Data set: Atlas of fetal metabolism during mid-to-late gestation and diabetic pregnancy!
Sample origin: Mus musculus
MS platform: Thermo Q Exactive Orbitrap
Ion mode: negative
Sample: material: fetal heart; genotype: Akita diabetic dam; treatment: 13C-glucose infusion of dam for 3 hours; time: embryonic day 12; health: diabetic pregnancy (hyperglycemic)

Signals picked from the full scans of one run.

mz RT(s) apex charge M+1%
382.801 837 8.6e3 - -
183.028 840 5.4e4 - -
184.932 840 3.4e4 - -
137.939 840 3.1e4 - -
185.026 840 2.0e4 - -
146.919 840 1.8e4 - -
298.828 840 1.7e4 - -
320.851 840 1.4e4 - -
155.070 840 1.1e4 - -
168.057 840 1.1e4 - -
276.837 840 9.4e3 - -
103.919 840 8.8e3 - -
187.059 844 8.3e3 - -
99.007 847 1.0e4 - -
225.003 850 6.7e4 - -
252.998 850 3.1e4 - -
120.044 850 8.4e3 - -
235.952 854 2.3e4 - -
182.955 857 1.1e5 - -
320.861 857 2.0e4 - -
438.815 857 2.0e4 - -
186.903 857 2.0e4 - -
158.924 861 1.8e5 - -
362.820 861 8.0e4 - -
182.898 861 5.8e4 - -
384.802 861 3.7e4 - -
183.031 861 2.9e4 - -
551.926 861 2.9e4 - -
178.914 861 2.6e4 - -
360.825 861 1.9e4 - -
380.818 861 1.8e4 - -
356.803 861 1.6e4 - -
573.907 861 1.3e4 - -
424.794 861 1.2e4 - -
460.797 861 1.1e4 - -
378.784 861 1.1e4 - -
212.894 861 1.1e4 - -
197.894 861 1.1e4 - -
424.820 861 9.6e3 - -
418.777 861 8.7e3 - -
529.943 864 1.7e4 - -
196.927 868 1.4e4 - -
280.872 868 1.3e4 - -
146.986 868 8.8e3 - -
163.060 871 8.4e3 - -
156.011 878 9.0e3 - -
166.060 882 1.2e4 - -
133.017 885 1.0e4 - -
186.932 885 9.0e3 - -
248.926 885 8.3e3 - -
192.918 888 3.0e4 - -
182.930 892 4.7e4 - -
398.822 895 1.3e5 - -
182.955 895 1.2e5 - -
182.996 895 4.5e4 - -
420.804 895 3.2e4 - -
184.953 895 3.2e4 - -
198.907 895 2.3e4 - -
209.892 895 2.0e4 - -
442.786 895 1.8e4 - -
184.994 895 1.2e4 - -
248.079 895 1.1e4 - -
304.859 895 8.7e3 - -
250.035 898 1.3e5 - -
182.954 898 1.2e5 - -
182.946 898 4.0e4 - -
184.951 898 3.7e4 - -
182.927 898 2.2e4 - -
284.047 898 1.6e4 - -
123.945 898 1.4e4 - -
184.943 898 1.2e4 - -
99.005 898 8.5e3 - -
184.989 902 2.8e4 - -
154.946 902 2.6e4 - -
347.986 902 1.3e4 - -
184.977 902 1.0e4 - -
166.045 902 9.6e3 - -
266.009 905 1.4e4 - -
346.843 905 1.1e4 - -
207.049 905 9.6e3 - -
182.980 909 3.4e4 - -
258.003 909 2.0e4 - -
316.043 909 2.0e4 - -
172.916 909 1.8e4 - -
183.000 909 1.6e4 - -
145.085 909 9.7e3 - -
164.034 909 8.9e3 - -
240.021 912 1.5e4 - -
240.888 912 1.2e4 - -
236.920 912 9.2e3 - -
377.140 916 1.8e4 - -
371.964 916 1.4e4 - -
264.159 916 9.7e3 - -
176.941 919 3.1e4 - -
188.953 919 1.2e4 - -
206.045 922 1.5e5 - -
175.931 922 1.4e4 - -
356.866 922 1.3e4 - -
327.983 922 1.2e4 - -
142.994 922 1.0e4 - -
